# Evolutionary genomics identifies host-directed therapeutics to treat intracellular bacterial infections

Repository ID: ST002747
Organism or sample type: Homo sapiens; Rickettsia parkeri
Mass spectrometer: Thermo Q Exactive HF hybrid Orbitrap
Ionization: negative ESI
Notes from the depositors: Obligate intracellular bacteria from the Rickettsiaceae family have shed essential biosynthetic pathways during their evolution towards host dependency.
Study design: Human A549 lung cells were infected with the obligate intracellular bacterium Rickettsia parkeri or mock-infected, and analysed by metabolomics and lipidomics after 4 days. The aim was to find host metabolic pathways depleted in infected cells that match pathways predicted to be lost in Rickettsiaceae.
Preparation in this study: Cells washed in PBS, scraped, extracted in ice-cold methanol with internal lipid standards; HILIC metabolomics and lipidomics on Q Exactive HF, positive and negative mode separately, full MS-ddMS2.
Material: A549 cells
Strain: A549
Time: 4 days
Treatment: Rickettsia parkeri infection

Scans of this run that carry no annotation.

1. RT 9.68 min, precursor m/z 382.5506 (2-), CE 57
78.9591 [999]
96.9698 [52]
107.0367 [53]
110.7767 [41]
134.0473 [273]
158.9260 [42]
222.9797 [50]
315.0212 [47]
356.9145 [40]
686.1437 [91]

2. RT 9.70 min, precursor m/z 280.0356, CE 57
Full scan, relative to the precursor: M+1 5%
78.9590 [912]
96.9696 [999]

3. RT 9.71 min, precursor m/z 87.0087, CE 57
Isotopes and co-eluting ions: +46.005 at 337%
87.0091 [999]
87.4905 [659]

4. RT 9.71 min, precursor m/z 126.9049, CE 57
86.8912 [11]
126.9049 [999]

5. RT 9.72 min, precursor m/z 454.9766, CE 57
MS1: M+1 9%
78.9590 [999]
96.0311 [104]
96.9698 [154]
104.9204 [99]
259.0222 [726]

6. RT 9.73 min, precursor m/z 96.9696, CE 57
78.9590 [999]
96.9696 [128]

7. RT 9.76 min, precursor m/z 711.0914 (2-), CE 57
100.1096 [43]
102.6516 [52]
115.1605 [46]
122.3879 [49]
134.0472 [269]
158.9249 [267]
168.5186 [50]
172.6350 [44]
261.2644 [55]
272.9582 [96]
281.5703 [46]
328.0452 [134]
540.0538 [999]
562.4100 [45]
989.6643 [55]
1346.5120 [53]

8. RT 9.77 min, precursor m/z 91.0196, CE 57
57.3904 [965]
69.8553 [933]
78.6901 [999]

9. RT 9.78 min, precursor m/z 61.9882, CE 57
61.9882 [999]

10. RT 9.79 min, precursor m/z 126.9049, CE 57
126.8741 [9]
126.8826 [14]
126.9049 [999]
126.9324 [18]

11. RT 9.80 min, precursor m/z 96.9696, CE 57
78.9590 [999]
96.9696 [116]

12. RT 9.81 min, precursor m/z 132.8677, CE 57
69.8988 [37]
71.0137 [372]
72.9930 [89]
115.0037 [478]
132.8679 [999]

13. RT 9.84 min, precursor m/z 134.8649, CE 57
59.7217 [41]
81.8517 [39]
93.0746 [43]
93.0855 [39]
134.8652 [999]

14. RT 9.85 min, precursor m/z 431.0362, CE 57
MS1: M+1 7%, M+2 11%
78.9590 [999]
97.0270 [336]
187.0625 [413]
333.0589 [744]

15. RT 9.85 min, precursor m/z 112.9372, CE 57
68.9958 [797]
79.9574 [333]
112.9372 [999]

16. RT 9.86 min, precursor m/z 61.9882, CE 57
61.9882 [999]

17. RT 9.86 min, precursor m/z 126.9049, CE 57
100.1207 [10]
126.9049 [999]

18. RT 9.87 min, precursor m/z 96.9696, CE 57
78.9591 [999]
96.9696 [126]

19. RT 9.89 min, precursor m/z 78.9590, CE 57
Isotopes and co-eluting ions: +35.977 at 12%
78.9591 [999]

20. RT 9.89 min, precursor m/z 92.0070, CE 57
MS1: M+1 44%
51.9832 [999]

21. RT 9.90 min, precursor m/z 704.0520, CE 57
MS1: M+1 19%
78.9589 [999]
92.9985 [209]
104.9126 [223]
158.9256 [243]
194.2453 [219]
325.7410 [214]
477.3254 [250]
478.5704 [235]
606.0732 [989]
661.9073 [251]

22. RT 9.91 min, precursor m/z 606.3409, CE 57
78.9590 [999]
96.9696 [58]
158.9253 [149]
282.0384 [52]
384.9841 [82]

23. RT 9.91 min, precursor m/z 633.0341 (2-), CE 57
88.6584 [86]
111.1372 [93]
158.9256 [321]
176.9347 [140]
195.1048 [101]
214.8605 [141]
220.4169 [177]
230.8551 [191]
435.9998 [86]
456.9139 [345]
474.9241 [234]
559.5765 [105]
571.0184 [88]
606.0730 [999]
607.0758 [147]
633.0396 [153]
659.9968 [575]
844.5860 [91]

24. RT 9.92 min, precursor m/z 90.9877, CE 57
58.2836 [999]
59.0663 [898]

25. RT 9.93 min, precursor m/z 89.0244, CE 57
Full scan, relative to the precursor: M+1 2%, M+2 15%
71.0140 [56]
89.0244 [999]

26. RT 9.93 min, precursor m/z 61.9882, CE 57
61.9883 [999]

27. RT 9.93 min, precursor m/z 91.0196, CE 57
68.9623 [999]
82.6480 [833]

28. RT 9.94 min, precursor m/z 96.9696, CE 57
78.9591 [999]
96.9697 [128]

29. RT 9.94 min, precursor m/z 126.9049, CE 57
104.9269 [10]
126.9049 [999]

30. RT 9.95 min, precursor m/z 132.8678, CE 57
61.9444 [46]
71.0138 [289]
72.9932 [130]
115.0036 [452]
132.8678 [999]

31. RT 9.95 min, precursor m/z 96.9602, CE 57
78.9591 [999]
96.9602 [148]

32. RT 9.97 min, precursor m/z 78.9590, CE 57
62.9640 [6]
78.9591 [999]

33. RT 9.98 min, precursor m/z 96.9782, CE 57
78.9591 [999]
79.9574 [751]

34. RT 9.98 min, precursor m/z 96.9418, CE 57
78.9590 [999]
79.9574 [796]

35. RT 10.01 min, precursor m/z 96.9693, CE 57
78.9590 [999]
79.9573 [370]

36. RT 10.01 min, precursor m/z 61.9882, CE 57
61.9882 [999]

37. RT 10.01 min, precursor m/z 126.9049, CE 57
61.0938 [8]
126.9049 [999]

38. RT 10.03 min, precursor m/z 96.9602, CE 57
78.9591 [999]
79.9574 [146]
96.9601 [853]

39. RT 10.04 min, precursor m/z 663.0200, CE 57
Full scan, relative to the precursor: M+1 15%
59.8950 [71]
64.9997 [66]
78.9590 [999]
86.0784 [75]
96.9697 [165]
100.9736 [62]
111.0205 [83]
157.8143 [66]
158.9254 [121]
268.2776 [80]
323.0274 [235]
434.2232 [74]
565.0455 [477]

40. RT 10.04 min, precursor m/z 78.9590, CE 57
62.9642 [5]
78.9591 [999]

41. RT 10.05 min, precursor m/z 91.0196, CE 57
62.0833 [881]
67.9705 [845]
88.0966 [999]

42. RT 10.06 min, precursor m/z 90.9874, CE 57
58.5045 [999]
63.2247 [928]

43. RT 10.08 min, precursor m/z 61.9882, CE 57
56.0247 [6]
61.9882 [999]

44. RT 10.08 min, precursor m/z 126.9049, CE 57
75.0847 [8]
105.8815 [8]
126.9050 [999]

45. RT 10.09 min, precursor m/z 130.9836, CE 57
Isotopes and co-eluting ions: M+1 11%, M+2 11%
54.8986 [383]
58.0218 [453]
65.9226 [543]
66.9025 [511]
73.9720 [444]
77.8941 [352]
78.0007 [399]
78.9237 [429]
79.0487 [420]
79.1138 [440]
79.9883 [438]
84.9085 [403]
102.9890 [999]
106.1248 [536]
106.9350 [427]
117.8723 [456]
127.9360 [559]

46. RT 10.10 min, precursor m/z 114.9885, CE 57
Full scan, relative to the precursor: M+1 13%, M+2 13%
50.1775 [75]
50.2696 [82]
56.2165 [73]
77.3075 [82]
102.9888 [999]

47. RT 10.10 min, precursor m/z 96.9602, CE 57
78.9590 [999]
96.9602 [116]

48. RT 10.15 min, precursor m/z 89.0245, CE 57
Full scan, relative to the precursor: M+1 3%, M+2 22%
53.6667 [70]
89.0244 [999]

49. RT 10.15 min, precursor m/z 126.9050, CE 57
100.9777 [7]
126.9049 [999]

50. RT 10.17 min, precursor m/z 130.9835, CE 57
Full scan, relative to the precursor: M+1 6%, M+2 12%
83.9977 [440]
91.1214 [520]
102.9888 [999]
103.1307 [446]

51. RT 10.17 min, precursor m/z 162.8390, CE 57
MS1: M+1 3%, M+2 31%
68.0121 [528]
101.1667 [604]
101.5732 [601]
118.9924 [999]
129.1453 [663]

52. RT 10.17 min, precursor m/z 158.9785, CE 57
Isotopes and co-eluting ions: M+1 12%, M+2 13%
86.9937 [43]
102.9887 [744]
130.9836 [999]
158.9785 [46]

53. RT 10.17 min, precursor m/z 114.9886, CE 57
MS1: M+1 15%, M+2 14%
75.2745 [77]
102.9886 [999]
104.9155 [95]

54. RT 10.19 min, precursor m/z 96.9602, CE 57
78.9590 [999]
96.9602 [50]

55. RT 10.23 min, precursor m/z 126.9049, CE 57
126.8760 [16]
126.9049 [999]
126.9283 [16]

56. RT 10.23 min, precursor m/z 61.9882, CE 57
61.9882 [999]

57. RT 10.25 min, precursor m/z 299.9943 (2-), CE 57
50.3147 [49]
78.9591 [424]
84.1267 [48]
111.0200 [999]
120.4309 [47]
134.2576 [48]
184.0833 [48]
198.9054 [144]
199.1031 [51]
200.9210 [76]
240.9158 [80]
374.9355 [116]
488.9693 [315]
505.1572 [58]

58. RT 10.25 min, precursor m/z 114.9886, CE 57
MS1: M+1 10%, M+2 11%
54.7875 [125]
102.9885 [999]

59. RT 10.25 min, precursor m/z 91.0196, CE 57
54.0654 [768]
60.6908 [804]
70.9986 [999]
71.2359 [797]
75.8015 [783]
87.3707 [859]

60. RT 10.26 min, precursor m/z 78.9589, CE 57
59.9703 [8]
78.9591 [999]

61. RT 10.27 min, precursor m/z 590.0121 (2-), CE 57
96.9694 [91]
101.5041 [85]
105.0431 [79]
114.9188 [82]
158.9257 [347]
198.9051 [345]
200.9200 [118]
254.9911 [170]
317.8342 [87]
323.0274 [219]
402.9943 [307]
458.2092 [95]
579.0279 [656]
600.9955 [999]
601.9991 [243]
684.3185 [104]

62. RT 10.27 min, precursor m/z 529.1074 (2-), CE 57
76.2200 [58]
78.9591 [999]
96.9702 [101]
158.9253 [137]
244.2124 [60]
290.0887 [178]
344.8285 [58]
372.3984 [57]
529.1058 [190]
583.9309 [62]
631.9283 [89]
768.1267 [87]
1026.9692 [73]

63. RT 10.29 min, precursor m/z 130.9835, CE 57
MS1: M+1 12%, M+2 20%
64.0632 [509]
94.0829 [539]
94.7847 [561]
102.9890 [999]

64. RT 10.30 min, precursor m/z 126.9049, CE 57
62.9207 [7]
126.9049 [999]

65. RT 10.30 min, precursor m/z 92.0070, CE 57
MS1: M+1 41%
54.5858 [881]
69.5139 [999]

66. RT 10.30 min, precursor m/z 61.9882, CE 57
52.0548 [6]
61.9882 [999]

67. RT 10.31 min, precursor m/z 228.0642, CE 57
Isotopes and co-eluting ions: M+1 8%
50.0200 [273]
78.9591 [999]
141.0017 [351]
156.0123 [921]
159.9802 [267]
168.0431 [504]

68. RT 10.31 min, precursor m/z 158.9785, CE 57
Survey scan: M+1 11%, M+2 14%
86.9938 [43]
102.9887 [731]
130.9836 [999]
158.9785 [48]

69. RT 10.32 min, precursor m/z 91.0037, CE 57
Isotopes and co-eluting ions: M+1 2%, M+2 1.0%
52.0251 [785]
59.6741 [999]
69.5607 [829]

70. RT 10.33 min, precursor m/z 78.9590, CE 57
78.9590 [999]

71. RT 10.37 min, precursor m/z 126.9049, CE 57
126.8754 [12]
126.9049 [999]
126.9299 [17]
126.9403 [9]

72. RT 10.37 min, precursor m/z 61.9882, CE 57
61.9882 [999]

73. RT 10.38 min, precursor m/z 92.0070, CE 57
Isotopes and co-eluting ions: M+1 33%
51.7829 [872]
62.7121 [769]
67.1919 [999]
75.6102 [939]
84.5941 [939]

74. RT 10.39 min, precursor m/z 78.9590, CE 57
78.9590 [999]
